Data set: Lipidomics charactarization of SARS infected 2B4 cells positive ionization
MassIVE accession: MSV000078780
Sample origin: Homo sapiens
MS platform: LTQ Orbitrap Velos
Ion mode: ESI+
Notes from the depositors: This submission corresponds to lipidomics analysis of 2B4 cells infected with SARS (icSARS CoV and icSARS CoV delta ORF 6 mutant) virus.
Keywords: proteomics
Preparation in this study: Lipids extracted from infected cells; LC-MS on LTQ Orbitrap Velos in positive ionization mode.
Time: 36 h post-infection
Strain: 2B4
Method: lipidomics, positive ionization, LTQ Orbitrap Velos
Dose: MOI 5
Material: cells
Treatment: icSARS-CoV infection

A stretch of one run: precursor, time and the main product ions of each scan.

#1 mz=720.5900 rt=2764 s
184.0035 999
184.9829 145
185.9939 43
280.2568 55
579.5275 231

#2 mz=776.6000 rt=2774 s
184.0278 999
185.0221 249
186.0287 95
387.2725 133
390.2614 380
392.2668 98
418.2865 45
758.6530 77

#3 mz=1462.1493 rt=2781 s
718.6076 919
732.7170 127
744.6251 999
758.6623 126
901.7502 56
927.6936 83
1403.2085 64

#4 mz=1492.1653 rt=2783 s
718.6230 836
732.6290 378
744.6498 299
745.6550 60
746.6161 154
747.6848 110
748.6473 292
758.6585 63
760.6465 211
774.6329 999
788.6313 168
957.7814 76
1433.1571 81

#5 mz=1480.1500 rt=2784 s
706.6797 119
718.6072 632
719.6089 898
720.6150 709
732.6824 138
733.7094 105
734.6167 247
735.5850 196
736.6091 79
744.6307 127
745.6759 182
746.6694 181
747.6781 41
748.7335 48
760.6459 648
761.6184 999
762.6365 639
774.5973 207
775.6356 201
776.6355 94
902.7537 46
943.8308 56
944.7024 101
945.7607 51
1421.1951 169

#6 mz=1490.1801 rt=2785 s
718.5989 74
719.6478 53
720.6121 44
744.6204 748
745.6401 999
746.6404 919
758.6711 130
759.6616 144
760.6471 151
770.6589 68
771.6252 92
772.6776 87
927.8102 58
928.7250 83
929.6841 55
1431.1433 76

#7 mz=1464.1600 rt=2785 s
718.5958 696
719.6167 793
720.6268 546
732.6680 124
733.7007 144
734.7275 71
744.6215 619
745.6384 999
746.6138 972
758.6965 102
759.7488 123
760.7239 168
901.7933 63
903.7156 53
928.7233 69
929.8258 100
1405.1453 166

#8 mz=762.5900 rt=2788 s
184.0246 999
185.0152 298
186.0178 107

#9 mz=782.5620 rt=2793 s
184.0147 290
599.5323 77
627.5591 999
628.1871 49
641.5793 64
723.5282 424

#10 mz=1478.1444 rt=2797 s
718.6051 903
732.6417 146
734.6383 152
744.6785 160
760.6058 999
774.6487 135
901.7758 46
943.7762 76
1419.1711 80

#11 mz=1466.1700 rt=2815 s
706.6711 71
718.6194 442
719.6348 495
720.6424 725
721.6228 197
722.6664 112
732.7272 76
733.7584 118
734.7220 92
745.6473 125
746.6560 921
747.6595 999
748.6393 654
760.6572 198
761.7062 123
762.6409 107
902.7455 52
903.7191 79
929.7527 65
930.7798 68
931.7474 51
1407.0518 112

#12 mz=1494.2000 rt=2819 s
718.6617 66
719.6260 133
720.6331 230
733.6869 53
734.5952 187
745.6439 95
746.6416 749
747.6526 999
748.6442 695
749.6273 122
760.6320 300
761.6429 197
762.7164 142
774.6304 234
775.6958 147
776.6525 100
788.7136 46
930.7712 77
931.7620 70
1435.0773 106

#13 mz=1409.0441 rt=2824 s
664.8389 73
690.6636 728
691.5439 821
705.5588 208
718.6935 999
719.6162 418
722.1062 149
732.7745 148
733.7406 279
747.8158 146
872.9276 110
884.8514 187
887.0879 233
889.6927 116
1277.7921 48
1378.9084 176
1409.0303 72

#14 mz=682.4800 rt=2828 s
264.2837 666
279.3265 49
345.2283 164
490.6528 46
502.5052 999
504.5817 93
520.6141 262
536.5499 299
547.4193 70
549.5687 47
558.5887 226
626.5272 95
664.5545 152
665.5493 360
673.8432 177

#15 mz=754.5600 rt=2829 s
364.2581 768
365.2527 999
366.2617 514
389.2935 226
390.2932 486
391.2936 391
613.5735 209
695.5081 73
736.5863 332

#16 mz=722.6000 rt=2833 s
184.0729 999
185.0766 241
186.0773 116

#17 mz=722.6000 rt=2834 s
184.0414 999
185.0161 302
186.0137 140
364.2420 53
663.4786 284

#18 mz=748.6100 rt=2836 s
184.0242 999
185.0060 267
186.0224 108
364.2404 98

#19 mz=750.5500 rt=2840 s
184.0386 194
185.0120 77
186.0172 51
359.2367 156
361.2594 153
364.2527 999
365.2695 50
387.2981 396
390.2687 620
392.3055 599
609.5559 129
732.5838 298

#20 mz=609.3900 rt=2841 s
327.0762 63
328.0809 82
329.0825 59
383.1376 152
384.1427 342
385.1457 346
439.2018 157
440.2057 753
441.2083 955
495.2639 74
496.2669 461
497.2701 999

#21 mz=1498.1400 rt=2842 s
704.5938 247
718.6284 331
720.8267 201
721.7135 518
722.8315 531
723.6855 524
724.6227 137
732.6914 172
735.7968 480
736.5677 159
737.7197 321
746.8143 282
747.6373 458
748.7064 999
749.8487 514
750.7268 396
751.6783 313
752.6805 197
754.6631 102
761.6716 128
763.6796 319
764.7686 93
773.7434 99
776.8629 166
777.7235 380
778.6007 139
780.8852 234
791.6073 130
793.6245 187
794.8037 471
808.5424 141
889.7584 91
899.7750 194
920.9119 155
932.7341 119
933.7498 137

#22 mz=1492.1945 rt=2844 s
745.7991 56
746.6567 999
747.6909 69
760.6533 139
772.7318 57
929.6964 102

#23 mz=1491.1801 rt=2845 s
718.6266 85
719.6390 58
720.6089 60
721.6953 80
744.6490 531
745.6350 653
746.6412 999
747.7139 916
758.7830 79
759.6683 81
760.6964 88
761.7119 118
770.6348 49
771.7115 55
772.7160 113
773.6632 140
927.8586 65
928.8096 108
929.8029 46
1432.1732 105

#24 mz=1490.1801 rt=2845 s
718.5961 64
720.6453 62
744.6160 549
745.5984 44
746.6324 999
758.6484 110
760.6494 112
770.6190 67
772.6715 121
927.8175 68
1431.2357 51

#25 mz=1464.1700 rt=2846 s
718.5812 534
720.6980 379
732.6840 96
734.6964 64
744.6204 239
746.6353 999
758.7154 62
760.6404 99
901.6121 45
929.7062 43
1405.1294 76

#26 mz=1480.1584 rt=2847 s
719.6765 100
720.6451 999
733.6753 60
734.6316 325
746.6650 412
747.6473 68
748.7326 83
760.6412 725
761.6135 107
774.6117 147
943.6866 95
1421.1909 65

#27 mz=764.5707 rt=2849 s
184.0054 301
185.0444 95
186.0745 67
378.2669 999
387.2790 495
392.3431 186
404.3842 110
623.5673 386
663.6446 115
746.4750 209

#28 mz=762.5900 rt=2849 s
184.0404 999
185.0316 296
186.0109 126
577.5683 68

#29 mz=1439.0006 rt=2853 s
692.6265 50
693.6653 76
718.6777 669
719.6759 615
720.5916 794
721.6370 999
732.6946 127
733.6864 118
734.7982 163
735.7510 95
746.7756 63
747.7240 56
901.7271 103
902.7285 94
903.8888 45
904.7754 67
1380.2502 118

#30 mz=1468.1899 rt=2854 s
720.6156 550
721.6387 904
722.6472 450
734.6139 97
735.6754 114
736.6984 71
746.6096 551
747.6261 999
748.6415 624
760.6796 71
761.7220 175
762.6238 108
903.6730 41
904.7728 81
905.8033 52
930.7306 69
931.7170 91
1409.2568 109
